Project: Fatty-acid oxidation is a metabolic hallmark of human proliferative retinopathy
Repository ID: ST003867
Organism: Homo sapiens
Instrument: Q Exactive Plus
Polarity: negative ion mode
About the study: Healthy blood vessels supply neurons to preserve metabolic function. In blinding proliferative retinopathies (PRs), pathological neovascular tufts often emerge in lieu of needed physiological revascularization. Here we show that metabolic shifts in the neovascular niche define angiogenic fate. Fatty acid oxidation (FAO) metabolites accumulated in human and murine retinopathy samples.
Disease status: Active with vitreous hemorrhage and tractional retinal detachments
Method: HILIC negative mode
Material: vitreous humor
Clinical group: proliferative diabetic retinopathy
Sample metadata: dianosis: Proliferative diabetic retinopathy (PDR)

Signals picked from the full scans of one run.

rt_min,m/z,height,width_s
1.28,115.921,2.4e5,10
1.28,96.020,1.1e6,12
1.28,267.108,9.9e5,11
1.28,130.064,7.1e5,7
1.28,133.014,3.6e5,11
1.28,149.082,2.5e5,4
1.28,261.057,2.3e5,60
1.28,152.063,1.8e5,7
1.28,204.088,1.6e5,12
1.29,71.014,1.1e6,1
1.29,147.066,1.6e5,6
1.29,184.098,2.4e5,7
1.29,314.125,1.5e5,2
1.30,150.051,2.5e5,1
1.30,212.089,2.4e5,8
1.30,96.977,2.1e5,3
1.30,101.934,1.8e5,17
1.30,91.985,1.7e5,14
1.30,127.004,1.4e5,7
1.30,142.999,4.9e5,2
1.30,163.007,2.4e5,4
1.30,267.054,2.2e5,13
1.31,85.029,1.5e6,9
1.31,143.035,6.7e5,12
1.31,130.023,5.3e5,13
1.31,157.014,2.2e5,6
1.31,78.967,2.0e5,9
1.31,147.030,1.2e6,5
1.31,128.055,5.9e5,9
1.32,112.048,3.6e5,3
1.32,124.012,1.7e5,7
1.32,174.013,1.6e5,3
1.32,111.009,1.7e6,3
1.32,85.029,1.5e6,2
1.32,71.014,1.3e6,2
1.32,112.048,3.0e5,3
1.32,308.074,2.5e5,13
1.33,83.014,8.4e5,2
1.33,544.192,1.5e5,5
1.33,142.999,4.8e5,2
1.33,221.067,1.5e5,4
1.34,119.017,8.4e5,11
1.34,208.091,1.7e5,6
1.34,239.060,1.7e5,4
1.34,100.934,1.3e6,3
1.34,77.970,2.9e5,16
1.34,227.067,1.8e5,9
1.34,268.112,1.7e5,3
1.34,171.139,1.4e5,2
1.35,71.014,1.4e6,1
1.35,143.035,5.4e5,11
1.35,115.040,3.1e5,29
1.35,95.980,3.0e5,16
1.35,103.015,2.4e5,7
1.35,96.977,2.1e5,3
1.35,109.996,7.8e5,16
1.35,371.156,2.0e5,6
1.35,110.000,1.9e5,11
1.35,135.066,7.6e5,10
1.35,131.035,5.5e5,4
1.35,84.009,3.0e5,15
1.35,103.040,2.3e5,15
1.36,110.993,5.7e5,16
1.36,115.004,2.5e5,2
1.36,337.078,2.5e5,6
1.36,175.051,1.9e5,10
1.36,195.088,1.4e5,1
1.37,145.051,3.4e5,15
1.37,105.989,2.0e5,4
1.37,130.087,1.6e5,2
1.37,111.000,1.6e5,7
1.37,163.054,4.9e5,6
1.38,100.934,1.2e6,15
1.38,193.072,3.2e5,11
1.38,253.093,3.2e5,14
1.38,138.975,1.6e5,7
1.38,141.001,1.6e5,3
1.39,281.055,9.8e5,13
1.39,113.049,6.8e5,11
1.39,212.089,2.9e5,3
1.39,92.256,2.0e5,7
1.39,155.046,1.6e5,3
1.39,207.051,5.7e5,14
1.39,129.031,4.5e5,9
1.39,283.051,3.4e5,15
1.39,176.976,1.8e5,6
1.40,83.014,6.0e5,2
1.40,276.120,2.4e5,8
1.40,195.051,1.4e5,2
1.40,293.176,1.5e5,2
1.41,305.099,2.2e5,12
1.41,174.041,2.7e5,13
1.41,311.099,2.0e5,8
1.41,141.001,1.6e5,1
1.42,353.128,5.8e5,19
1.42,241.039,5.7e5,20
1.42,202.072,4.4e5,14
1.42,224.032,4.1e5,19
1.43,212.089,3.2e5,3
1.43,265.075,2.2e5,18
1.43,131.035,7.5e5,8
1.44,165.065,6.7e5,18
1.44,293.055,1.9e5,7
1.44,287.028,1.9e5,17
1.44,181.018,1.6e5,4
1.44,113.055,1.5e6,2
1.45,151.040,5.7e5,4
1.45,329.135,3.9e5,14
1.46,339.112,6.0e5,20
1.46,141.001,1.5e5,2
1.46,163.068,5.2e5,17
1.46,285.119,3.1e5,9
1.46,267.046,2.6e5,13
1.46,112.015,1.7e5,1
1.46,212.058,1.4e5,3
1.47,233.155,1.1e6,4
1.47,371.138,3.4e5,18
1.47,321.101,2.4e5,15
1.48,71.014,9.5e5,2
1.48,212.061,3.2e5,15
1.48,180.060,1.6e5,1
1.48,200.041,1.4e5,3
1.49,129.019,8.6e5,3
1.49,234.158,1.8e5,4
1.49,153.017,1.3e5,2
1.50,301.005,3.4e5,13
1.50,163.007,2.8e5,1
1.50,71.014,1.2e6,2
1.50,257.078,7.0e5,14
1.50,201.035,6.9e5,16
1.50,141.001,1.5e5,1
1.50,112.015,1.5e5,6
1.51,214.079,3.3e5,88
1.51,212.061,2.8e5,2
1.51,111.020,6.6e5,2
1.51,163.055,4.5e5,5
1.51,231.049,1.5e5,4
1.51,511.328,1.4e5,4
1.52,185.043,7.3e5,14
1.52,163.113,2.1e5,13
1.53,148.033,2.0e5,9
1.53,212.066,1.0e6,42
1.53,163.056,5.0e5,1
1.53,83.014,3.3e5,3
1.53,332.074,1.8e5,9
1.54,245.064,8.3e5,14
1.54,256.059,6.4e5,19
1.54,163.007,2.4e5,3
1.54,264.160,6.3e5,5
1.54,129.019,5.9e5,3
1.54,163.054,4.5e5,4
1.54,258.056,2.1e5,20
1.54,223.093,2.0e5,2
1.54,143.046,1.9e5,16
1.54,239.078,1.6e5,9
1.54,125.024,1.5e5,4
1.54,94.981,1.4e6,1
1.54,111.020,1.1e6,2
1.54,283.078,2.3e5,16
1.54,153.017,1.8e5,1
1.54,141.001,1.6e5,3
1.55,119.035,7.9e5,10
1.55,143.035,6.3e5,2
1.55,224.027,2.6e5,18
1.55,223.093,1.8e5,2
1.55,136.040,3.4e5,2
1.55,258.075,2.2e5,17
1.57,212.061,4.5e5,18
1.57,212.092,2.0e5,22
1.57,119.035,7.8e5,1
1.57,153.017,1.9e5,2
1.58,136.040,3.9e5,3
1.58,223.071,1.5e5,4
1.58,112.052,9.0e5,4
1.58,225.025,2.7e5,19
1.58,233.078,2.1e5,14
1.58,114.028,1.4e5,2
1.59,153.017,2.3e5,1
1.59,71.014,1.7e6,4
1.59,143.035,8.7e5,3
1.59,154.947,7.1e5,4
1.59,83.014,3.1e5,11
1.59,100.040,1.8e5,7
1.59,125.024,1.7e5,2
1.60,157.123,3.5e5,25
1.60,163.055,2.7e5,5
1.60,137.036,5.5e5,17
1.60,129.019,3.4e5,2
1.60,164.035,2.7e5,7
1.60,328.061,1.7e5,2
1.60,164.057,1.4e5,9
1.61,94.981,1.3e6,3
1.61,212.086,8.5e5,63
1.61,195.051,1.4e5,5
1.61,269.078,1.9e5,14
1.61,305.055,2.4e5,13
1.62,212.095,1.5e5,2
1.63,162.020,2.5e5,4
1.64,202.109,1.6e5,13
1.64,149.046,6.8e5,9
